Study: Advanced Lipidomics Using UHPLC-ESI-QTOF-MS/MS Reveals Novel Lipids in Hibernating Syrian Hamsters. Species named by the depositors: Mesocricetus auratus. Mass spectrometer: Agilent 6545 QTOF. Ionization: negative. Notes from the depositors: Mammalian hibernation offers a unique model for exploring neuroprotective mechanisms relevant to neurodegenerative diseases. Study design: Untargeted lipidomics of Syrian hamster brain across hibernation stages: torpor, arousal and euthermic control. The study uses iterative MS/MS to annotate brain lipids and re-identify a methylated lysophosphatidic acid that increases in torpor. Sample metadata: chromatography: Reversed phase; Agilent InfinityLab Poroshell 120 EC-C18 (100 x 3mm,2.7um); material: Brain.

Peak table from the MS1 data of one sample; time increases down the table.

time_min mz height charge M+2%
7.03 199.170 4.9e2 - -
7.04 711.496 7.2e2 1 -
7.04 80.917 6.0e2 - -
7.04 551.010 5.5e2 - -
7.04 116.972 7.0e2 - -
7.06 722.505 8.0e2 - -
7.06 809.509 1.8e3 1 20
7.06 890.564 6.6e2 - -
7.07 156.942 6.0e2 - -
7.07 891.566 5.3e2 - -
7.08 721.502 1.8e3 - -
7.08 167.976 8.6e2 - -
7.08 811.565 7.4e2 - -
7.08 102.931 4.9e2 - -
7.09 572.472 8.2e2 - -
7.09 468.281 1.2e3 - -
7.10 508.473 6.5e2 - -
7.10 571.468 1.8e3 - -
7.10 622.466 7.2e2 1 -
7.10 427.017 5.6e2 - -
7.11 544.449 9.3e2 1 -
7.11 861.549 2.4e3 1 -
7.11 185.081 5.4e2 - -
7.12 570.501 6.4e2 - -
7.14 226.164 5.4e2 - -
7.14 154.947 5.2e2 - -
7.15 782.533 5.2e2 - -
7.16 132.923 5.2e2 - -
7.16 297.278 5.1e2 - -
7.17 699.495 1.8e3 1 -
7.17 511.349 1.7e3 - -
7.18 459.326 2.4e3 - -
7.18 1007.588 1.0e3 1 -
7.19 843.584 3.1e3 1 15
7.19 925.586 2.1e3 1 -
7.19 213.058 6.3e2 - -
7.19 498.361 7.7e2 - -
7.19 421.297 6.4e2 - -
7.19 1089.591 5.9e2 1 -
7.19 865.565 5.8e2 - -
7.21 460.329 1.1e3 - -
7.21 967.552 3.2e3 1 20
7.21 1049.554 1.5e3 1 24
7.21 467.410 1.1e3 - -
7.21 693.530 9.2e2 1 -
7.21 911.523 8.7e2 1 -
7.21 738.624 7.9e2 - -
7.21 830.525 7.8e2 - -
7.21 1131.560 7.7e2 1 -
7.21 787.576 6.7e2 1 -
7.21 889.561 5.4e2 - -
7.21 678.603 5.2e2 - -
7.21 495.441 4.9e2 - -
7.22 673.480 2.2e3 1 -
7.22 529.462 8.0e2 - -
7.22 737.537 7.7e2 - -
7.22 711.540 7.0e2 - -
7.23 507.354 2.7e3 - -
7.23 469.027 1.8e3 - -
7.23 593.019 1.4e3 - -
7.23 523.330 1.1e3 - -
7.23 859.513 1.0e3 1 -
7.23 182.970 7.3e2 - -
7.23 306.996 6.1e2 - -
7.23 535.340 5.0e2 - -
7.25 347.011 1.8e3 - -
7.25 829.521 1.6e3 - -
7.25 149.979 1.6e3 - -
7.25 533.359 1.3e3 1 -
7.25 223.019 1.1e3 - -
7.25 99.023 1.0e3 - -
7.25 675.023 9.6e2 - -
7.25 846.548 9.2e2 1 -
7.25 419.301 9.0e2 - -
7.25 150.999 8.4e2 - -
7.25 574.973 7.4e2 - -
7.25 265.008 7.4e2 - -
7.25 561.350 7.1e2 - -
7.25 717.010 5.7e2 - -
7.25 337.235 5.5e2 - -
7.25 656.976 5.2e2 - -
7.25 172.001 5.1e2 - -
7.25 718.539 5.1e2 - -
7.25 471.001 5.1e2 - -
7.25 394.376 5.0e2 - -
7.27 818.533 2.8e3 1 -
7.27 319.231 2.1e3 - -
7.27 387.026 2.1e3 - -
7.27 119.924 2.0e3 - -
7.27 511.017 2.0e3 - -
7.27 84.011 1.9e3 - -
7.27 659.466 1.8e3 1 -
7.27 711.496 1.6e3 1 -
7.27 305.022 1.5e3 - -
7.27 172.998 1.5e3 - -
7.27 822.552 1.3e3 - -
7.27 452.356 1.2e3 - -
7.27 65.002 1.2e3 - -
7.27 124.966 1.1e3 - -
7.27 393.373 1.0e3 - -
7.27 485.272 1.0e3 - -
7.27 742.537 9.6e2 1 -
7.27 96.960 8.7e2 - -
7.27 309.173 8.6e2 - -
7.27 492.970 8.1e2 - -
7.27 775.511 8.0e2 - -
7.27 744.551 7.5e2 - -
7.27 429.014 7.3e2 - -
7.27 489.317 7.0e2 - -
7.27 87.004 6.9e2 - -
7.27 126.058 6.2e2 - -
7.27 863.569 6.0e2 - -
7.27 850.573 6.0e2 - -
7.27 659.514 5.6e2 - -
7.27 536.339 5.3e2 - -
7.27 560.352 5.3e2 - -
7.29 297.152 2.5e3 - -
7.29 776.543 2.4e3 1 40
7.29 803.563 2.3e3 1 25
7.29 740.567 2.0e3 - -
7.29 127.054 1.6e3 - -
7.29 265.147 1.6e3 - -
7.29 744.518 1.6e3 1 -
7.29 806.574 1.1e3 1 -
7.29 735.497 1.1e3 1 -
7.29 1184.521 1.1e3 1 -
7.29 928.549 8.7e2 - -
7.29 785.498 6.6e2 1 -
7.29 786.574 5.7e2 - -
7.29 294.179 5.3e2 - -
7.29 800.589 5.3e2 - -
7.29 139.007 5.2e2 - -
7.30 1020.515 2.8e3 1 23
7.30 826.583 2.0e3 1 -
7.30 1102.518 1.9e3 1 23
7.30 123.969 1.3e3 - -
7.30 508.357 9.4e2 - -
7.30 489.375 9.3e2 - -
7.30 499.356 6.7e2 - -
7.30 521.368 6.6e2 1 -
7.30 878.491 5.3e2 - -
7.32 383.316 6.0e2 - -
7.32 1266.524 5.2e2 - -
7.34 832.548 3.3e3 1 -
7.34 293.176 1.8e3 - -
7.34 946.500 9.9e2 1 -
7.34 496.363 7.4e2 - -
7.34 313.165 5.9e2 - -
7.34 695.544 5.7e2 - -
7.34 954.489 5.0e2 - -
7.34 710.286 5.0e2 - -
7.36 782.494 3.5e3 1 20
7.36 735.540 3.5e3 1 -
7.36 864.497 1.9e3 1 18
7.36 497.359 1.5e3 - -
7.36 1028.503 5.9e2 1 -
7.36 473.399 4.9e2 - -
7.38 620.505 1.4e3 1 -
7.38 469.300 1.0e3 - -
7.38 134.894 7.0e2 - -
7.38 784.571 6.8e2 1 -
7.38 120.039 5.0e2 - -
7.39 534.488 2.9e3 1 -
7.39 964.508 5.5e2 - -
7.39 571.468 5.4e2 - -
7.39 734.533 5.2e2 - -
7.41 648.481 1.9e3 1 -
7.41 758.577 1.8e3 1 -
7.41 598.487 1.7e3 - -
7.41 758.533 1.4e3 1 -
7.41 622.487 1.2e3 1 -
7.41 410.279 1.0e3 - -
7.41 983.019 7.7e2 - -
7.43 864.574 2.8e3 1 24
7.43 946.577 9.7e2 1 -
7.43 199.170 6.4e2 - -
7.43 811.514 6.1e2 - -
7.43 572.464 5.9e2 - -
7.43 194.081 5.1e2 - -
7.43 185.154 4.9e2 - -
7.45 773.533 2.5e3 1 15
7.45 269.248 1.6e3 - -
7.45 570.465 1.3e3 - -
7.45 816.458 5.0e2 - -
7.45 132.922 5.0e2 - -
7.46 1572.898 7.6e2 - -
7.46 394.317 6.0e2 - -
7.48 311.295 1.7e3 - -
7.48 87.045 9.9e2 - -
7.48 453.394 7.7e2 - -
7.48 870.601 5.7e2 - -
7.49 1573.900 6.2e2 - -
7.49 687.496 5.0e2 - -
7.50 770.533 2.5e3 1 21
7.50 1175.775 6.7e2 1 -
7.50 120.039 4.9e2 - -
7.51 797.533 1.9e3 1 -
7.51 395.313 1.3e3 - -
7.51 1036.568 1.2e3 1 -
7.51 869.599 1.0e3 - -
7.53 954.565 2.3e3 1 18
7.53 185.081 5.5e2 - -
7.53 116.972 4.9e2 - -
7.54 816.555 6.7e2 1 -
7.54 831.436 6.7e2 - -
7.54 1118.571 5.5e2 - -
7.55 874.567 9.9e2 - -
7.55 719.545 7.2e2 - -
7.55 80.963 5.3e2 - -
7.55 242.176 5.3e2 - -
7.57 794.534 2.0e3 1 -
7.58 468.282 1.7e3 - -
7.60 158.975 7.7e2 - -
7.60 501.415 1.7e3 1 -
7.60 809.513 9.6e2 - -
7.60 972.515 5.1e2 - -
7.61 1008.515 9.0e2 - -
7.61 127.076 5.7e2 - -
7.61 341.268 5.5e2 - -
7.62 890.512 1.1e3 1 -
7.63 808.510 2.2e3 - -
7.63 213.058 7.8e2 - -
7.63 870.504 7.1e2 1 -
7.63 110.007 7.1e2 - -
7.63 79.965 5.4e2 - -
7.63 419.301 5.1e2 - -
7.63 1090.518 5.2e2 - -
7.65 808.548 3.2e3 1 -
7.65 926.513 1.6e3 1 -
7.68 811.531 1.3e3 - -
7.68 80.963 5.8e2 - -
7.68 765.516 5.5e2 - -
7.69 468.282 1.8e3 - -
7.69 471.334 8.4e2 - -
7.70 932.573 1.2e3 - -
7.70 711.496 7.9e2 1 -
7.70 788.595 6.5e2 - -
7.71 784.592 1.8e3 - -
7.71 607.494 9.3e2 - -
7.71 126.058 5.6e2 - -
7.71 724.573 5.4e2 1 -
7.71 983.993 5.3e2 - -
7.73 810.528 2.3e3 - -
7.73 285.181 1.3e3 - -
7.73 922.577 1.2e3 1 -
7.73 810.587 1.0e3 1 -
7.73 325.310 5.8e2 - -
7.74 933.576 7.9e2 - -
7.74 1004.579 6.3e2 1 -
7.74 946.504 5.0e2 - -
7.74 1014.577 4.8e2 - -
7.74 785.596 9.0e2 - -
7.74 101.060 6.0e2 - -
7.76 812.538 6.5e2 - -
7.76 743.483 5.3e2 - -
7.76 253.216 5.0e2 - -
7.77 620.525 1.1e3 - -
7.78 737.512 1.4e3 - -
7.80 297.279 5.2e2 - -
7.81 958.589 7.5e2 1 -
7.81 621.527 5.3e2 - -
7.81 257.239 9.9e2 - -
7.82 98.939 7.6e2 - -
7.82 832.509 7.3e2 1 -
7.82 614.535 6.6e2 - -
7.83 154.947 5.4e2 - -
7.85 763.596 9.0e2 - -
7.85 299.258 5.7e2 - -
7.85 798.563 6.8e2 1 -
7.85 657.510 5.7e2 - -
7.86 211.062 9.2e2 - -
7.86 176.948 6.2e2 - -
7.86 887.563 5.6e2 1 -
7.88 843.513 5.6e2 1 -
7.89 143.991 6.4e2 - -
7.89 365.266 4.9e2 - -
7.90 337.235 4.9e2 - -
7.91 341.269 6.2e2 - -
7.93 382.377 1.2e3 - -
7.93 582.509 1.1e3 - -
7.93 981.582 5.6e2 - -
7.95 902.512 7.5e2 1 -
7.95 877.497 5.6e2 - -
7.96 750.493 5.7e2 - -
7.96 271.227 5.1e2 - -
7.97 820.510 1.7e3 1 21
7.97 852.506 1.6e3 1 -
7.97 787.421 9.1e2 1 -
7.97 772.478 6.6e2 1 -
7.97 745.454 5.3e2 - -
7.98 801.489 1.7e3 1 -
7.98 1375.998 5.3e2 - -
7.98 933.505 1.6e3 1 22
7.98 898.577 1.4e3 1 26
7.98 818.582 8.1e2 - -
7.98 242.176 5.5e2 - -
8.00 851.502 3.3e3 - -
8.00 1015.507 9.4e2 1 -
8.00 797.531 9.2e2 1 -
8.00 411.347 5.6e2 - -
8.00 1377.003 5.3e2 - -
8.00 760.593 5.0e2 - -
8.00 609.238 5.0e2 - -
8.03 776.601 4.8e2 - -
8.03 796.530 2.7e3 - -
8.03 102.931 5.5e2 - -
8.03 80.963 5.2e2 - -
8.03 120.039 5.9e2 - -
8.05 775.597 8.4e2 - -
8.05 340.203 5.1e2 - -
8.06 728.522 1.0e3 1 -
8.06 142.020 5.7e2 - -
8.06 455.278 5.3e2 - -
8.09 916.579 9.0e2 1 -
8.09 299.258 5.7e2 - -
8.09 117.018 5.6e2 - -
8.09 675.496 2.1e3 1 -
8.09 154.947 5.4e2 - -
8.10 352.998 5.2e2 - -
8.11 101.967 1.2e3 - -
8.12 778.559 2.2e3 1 19
8.13 345.014 6.5e2 - -
8.13 123.968 5.7e2 - -
8.14 836.537 4.9e2 - -
8.15 942.587 5.6e2 - -
8.16 170.833 7.0e2 - -
8.16 822.500 6.3e2 - -
8.17 716.520 5.9e2 - -
8.17 180.974 9.1e2 - -
8.18 715.973 9.0e2 - -
8.18 667.514 7.3e2 - -
8.18 183.005 7.0e2 - -
8.20 877.518 5.6e2 - -
8.20 96.976 1.5e3 - -
8.20 742.538 8.5e2 - -
8.20 178.944 5.6e2 - -
8.21 764.520 7.9e2 1 -
8.21 96.959 5.1e2 - -
8.21 715.517 2.6e3 - -
8.22 819.514 9.4e2 - -
8.22 265.007 4.9e2 - -
8.23 775.527 1.1e3 1 -
8.23 132.922 5.2e2 - -
8.25 111.004 1.4e3 - -
8.25 282.955 5.7e2 - -
8.25 901.517 5.2e2 - -
8.25 761.540 1.6e3 1 -
8.26 172.830 5.4e2 - -
8.26 253.082 6.4e2 - -
8.26 176.949 5.5e2 - -
8.27 755.542 9.9e2 - -
8.27 147.004 8.9e2 - -
8.27 101.060 5.1e2 - -
8.28 116.972 6.5e2 - -
8.28 89.024 6.0e2 - -
8.28 365.267 5.2e2 - -
8.29 481.426 1.5e3 - -
8.30 754.538 1.8e3 - -
8.30 611.500 5.5e2 - -
8.30 809.510 5.3e2 - -
8.30 309.172 5.2e2 - -
8.31 608.525 1.4e3 1 -
8.31 784.518 1.0e3 - -
8.31 174.953 4.9e2 - -
8.32 887.568 1.3e3 1 -
8.32 865.517 1.0e3 - -
8.32 427.017 5.8e2 - -
8.33 783.515 2.2e3 - -
8.33 947.519 5.6e2 - -
8.33 345.015 5.2e2 - -
8.33 934.589 5.2e2 - -
8.33 339.248 4.9e2 - -
8.35 439.378 5.7e2 - -
8.35 837.549 2.9e3 1 15
8.35 271.227 5.1e2 - -
8.37 805.578 1.3e3 1 -
8.39 146.967 8.7e2 - -
8.39 804.575 2.5e3 - -
8.39 253.217 5.6e2 - -
8.40 769.557 1.7e3 1 -
8.40 519.282 6.1e2 - -
8.40 117.019 5.7e2 - -
8.42 521.274 1.1e3 1 -
8.42 880.606 7.7e2 - -
8.42 154.947 5.9e2 - -
8.43 768.554 3.1e3 - -
8.44 774.528 9.8e2 - -
8.44 861.595 8.3e2 1 -
8.44 878.602 3.6e3 1 -
8.44 102.965 7.1e2 - -
8.44 675.021 5.2e2 - -
8.45 470.278 1.8e3 - -
8.45 673.481 5.6e2 - -
8.45 232.170 5.5e2 - -
8.45 228.938 7.4e2 - -
8.46 167.976 6.2e2 - -
8.46 102.932 5.1e2 - -
8.47 1006.009 6.6e2 - -
8.47 860.592 1.6e3 - -
8.47 792.553 5.6e2 - -
